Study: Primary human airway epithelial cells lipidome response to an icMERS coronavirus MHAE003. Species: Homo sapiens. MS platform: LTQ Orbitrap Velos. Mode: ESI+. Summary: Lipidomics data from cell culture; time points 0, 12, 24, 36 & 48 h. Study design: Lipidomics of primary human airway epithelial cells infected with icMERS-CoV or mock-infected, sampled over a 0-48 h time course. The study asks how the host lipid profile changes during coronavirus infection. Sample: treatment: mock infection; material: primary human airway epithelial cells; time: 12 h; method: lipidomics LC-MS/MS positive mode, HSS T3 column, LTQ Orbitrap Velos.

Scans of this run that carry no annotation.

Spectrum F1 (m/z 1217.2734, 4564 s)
ProductMz	norm. int.
609.884	100
608.895	97
666.036	59
1161.495	57
664.900	50
552.863	29
553.808	21
1199.523	19
637.861	19
580.867	17
636.937	16
581.815	13
1105.458	12
1159.473	6
1157.451	5
1162.639	4
1160.636	4
594.925	4
655.626	3

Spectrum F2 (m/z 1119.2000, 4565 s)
ProductMz	norm. int.
1119.192	100
615.541	7
572.371	7
676.856	6
567.714	6
625.620	6
1082.845	5
376.128	5
517.599	5
632.448	5
832.545	4
416.765	4
471.962	4
832.630	4

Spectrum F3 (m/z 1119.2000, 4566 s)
ProductMz	norm. int.
1101.516	100
614.856	31
615.834	24
624.234	16
1090.667	15
866.777	14
1059.441	12
1063.436	12
1062.434	11
1007.452	11
1061.287	10
1051.490	10
1021.360	9
1087.831	9
714.171	8
1094.933	8
810.734	8
839.148	7
821.182	7
884.978	7
1102.491	7
865.254	7

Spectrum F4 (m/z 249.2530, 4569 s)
ProductMz	norm. int.
132.155	100
118.250	35
132.782	15
231.307	4

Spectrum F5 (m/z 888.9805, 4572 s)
ProductMz	norm. int.
888.981	100
356.388	19
300.325	10
328.357	10
870.971	4
352.393	4
272.294	4
296.330	3
324.361	2
338.377	2
310.346	1
282.315	1
268.299	1
384.418	1

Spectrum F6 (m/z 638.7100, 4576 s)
ProductMz	norm. int.
638.708	100
619.694	41
353.396	36
325.365	33
324.362	28
352.393	25
620.697	14
354.400	6
326.368	5
329.360	4
357.391	4
328.357	4
381.428	3
297.334	3
296.331	3
356.388	3
380.424	2
339.381	1
311.349	1
338.377	1

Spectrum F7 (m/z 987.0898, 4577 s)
ProductMz	norm. int.
969.062	100
356.385	76
97.101	61
111.116	52
300.324	50
140.144	49
328.355	46
123.116	42
338.370	41
128.068	39
747.021	35
747.238	33
704.461	33
165.141	32
150.988	32
201.196	31
318.096	30
185.126	30
112.059	30
302.216	29
141.142	29
94.930	28

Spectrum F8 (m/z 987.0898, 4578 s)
ProductMz	norm. int.
970.309	100
969.493	60
968.699	30
929.322	5
927.210	5
943.565	4
951.732	3
197.222	3
950.488	3

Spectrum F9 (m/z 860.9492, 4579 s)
ProductMz	norm. int.
860.949	100
300.325	20
356.388	11
296.330	4
842.940	3
352.393	3
328.356	2
282.315	2
338.377	1
272.294	1

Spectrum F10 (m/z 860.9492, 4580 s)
ProductMz	norm. int.
843.269	100
844.223	10

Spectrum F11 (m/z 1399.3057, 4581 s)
ProductMz	norm. int.
1383.714	100
1382.828	38
791.904	9
1342.844	9
1382.036	9
1355.042	7
503.572	6
823.873	6
543.746	6
1340.948	6
777.143	6
1064.287	6
1355.674	5
797.966	5
984.219	5
1091.510	5
1299.652	5
1273.674	5
491.710	4
1110.184	4
955.130	4
1159.313	4

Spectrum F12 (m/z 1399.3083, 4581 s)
ProductMz	norm. int.
1382.623	100
1381.705	22
1380.911	10
791.220	10
1225.505	10
819.237	10
1341.868	10
639.760	8
1383.277	8
1146.304	8
1343.700	8
477.551	7
587.709	6
768.042	6
823.444	6
820.735	6
1363.372	6
1258.558	6
736.227	5
1339.869	5
1232.479	5
750.141	5

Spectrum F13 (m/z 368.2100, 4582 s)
ProductMz	norm. int.
350.430	100
308.263	45
351.414	33
359.061	7
352.341	6
329.214	5
338.328	5
290.363	5
298.289	4
266.335	4
327.262	4
291.224	3
283.791	3
250.237	3
362.799	3

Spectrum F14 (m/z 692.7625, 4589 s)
ProductMz	norm. int.
675.023	100
676.026	80
380.711	13
631.926	7
520.930	5

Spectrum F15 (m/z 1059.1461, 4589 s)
ProductMz	norm. int.
184.073	100
201.127	52
1059.138	46
458.132	7
173.094	6
185.075	6
800.993	6
336.406	6
510.422	6
212.084	5
644.196	5
106.911	5
351.007	5
644.412	5
594.742	5
411.983	5
566.993	5
186.067	5
129.945	4

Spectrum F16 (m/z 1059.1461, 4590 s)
ProductMz	norm. int.
1043.431	100
1042.263	33
1000.142	10
1024.143	5
1044.241	5
804.020	4
1003.237	4
695.905	4
975.232	3
606.917	3

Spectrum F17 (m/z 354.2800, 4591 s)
ProductMz	norm. int.
103.124	100
175.153	61
337.329	44
336.412	18
294.296	5

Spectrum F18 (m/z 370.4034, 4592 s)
ProductMz	norm. int.
353.434	100
329.202	78
328.333	35
312.319	27
311.347	26
324.400	22
195.126	20
334.368	17
362.119	13
259.303	12
292.233	11
296.313	10
278.350	9
188.174	9
314.216	9
281.230	9
313.247	8
268.281	8
280.289	7
329.997	7
307.339	7
298.259	7

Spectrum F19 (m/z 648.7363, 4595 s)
ProductMz	norm. int.
649.023	100
648.078	31

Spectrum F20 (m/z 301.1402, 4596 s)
ProductMz	norm. int.
301.141	100
282.315	2
240.231	2
277.826	2
244.180	2
258.900	1
140.143	1
245.080	1
276.909	1
283.203	1
294.829	1
283.319	1

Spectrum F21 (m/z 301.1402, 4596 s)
ProductMz	norm. int.
283.272	100
244.273	36
241.291	20
227.240	19
217.212	15
198.184	14
242.229	13
259.259	9
263.949	9
189.155	7
140.079	6
243.252	6
128.169	6
199.217	6
147.153	5
267.148	5
287.066	5
187.238	5
265.088	5
197.190	4
175.157	4
174.044	4

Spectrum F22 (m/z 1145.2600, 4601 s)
ProductMz	norm. int.
1127.554	100
608.967	18
1085.179	17
892.965	16
1101.450	14
1117.372	13
902.840	12
608.044	12
811.049	11
1085.985	11
893.999	11
679.977	11
1087.507	11
1137.028	10
1090.516	9
565.999	9
1092.636	9
1126.167	9
1129.628	9
1084.318	8
1088.643	8
1057.130	8

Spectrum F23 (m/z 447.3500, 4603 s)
ProductMz	norm. int.
289.148	100
141.102	66
431.282	31
99.122	17
430.664	17
387.450	11
235.291	9
389.384	8
404.177	8
388.319	5
405.356	4
386.745	4
141.973	3
403.338	3
287.171	3
290.117	3

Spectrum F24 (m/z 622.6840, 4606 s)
ProductMz	norm. int.
604.910	100
605.806	4

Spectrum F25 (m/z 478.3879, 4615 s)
ProductMz	norm. int.
460.487	100
461.430	45
420.308	27
418.690	23
442.449	13
435.360	11
437.103	10
433.469	9
359.921	9
419.515	9
443.526	8
296.355	8
417.810	8
432.682	8
392.805	8
450.436	6
361.063	6
357.288	5
347.315	5
363.289	5
436.369	5
376.335	4

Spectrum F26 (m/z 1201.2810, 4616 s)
ProductMz	norm. int.
1183.495	100
1145.457	27
1143.569	23
1184.389	14
1158.682	13
1148.620	13
640.572	9
945.314	9
1076.029	8
641.447	8
1111.768	8
1185.154	8
596.738	7
616.941	7
1193.024	6
1142.178	6
1029.649	6
696.887	5
550.738	5
623.838	5
569.739	5
1127.999	5

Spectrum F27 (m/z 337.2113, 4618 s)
ProductMz	norm. int.
319.390	100
277.215	31
320.388	24
279.338	10
294.819	8
236.300	6
135.152	5
251.280	4
181.997	3

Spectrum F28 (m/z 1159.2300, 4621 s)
ProductMz	norm. int.
1141.552	100
1140.857	63
1100.229	57
1073.691	39
1129.853	34
606.856	26
1142.443	25
1043.686	23
1047.286	21
779.843	20
1106.523	19
1144.310	19
952.099	17
1089.497	16
592.862	15
898.519	15
1120.609	14
1121.629	14
999.319	14
1040.802	13
1122.578	13
808.870	13

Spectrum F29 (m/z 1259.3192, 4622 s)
ProductMz	norm. int.
1203.482	100
637.038	36
1241.707	31
638.087	27
666.080	11
1147.444	11
624.072	10
665.024	9
609.010	9
1202.465	9
595.182	8
623.015	8
609.981	7
1223.769	7
1242.850	6
652.085	6
586.095	6
1020.801	6
1210.625	6
639.878	5
1240.939	5
1200.181	5

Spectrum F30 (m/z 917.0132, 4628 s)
ProductMz	norm. int.
356.388	100
917.013	66
300.325	46
352.393	30
338.377	18
899.000	14
296.330	14
282.314	5
328.356	4
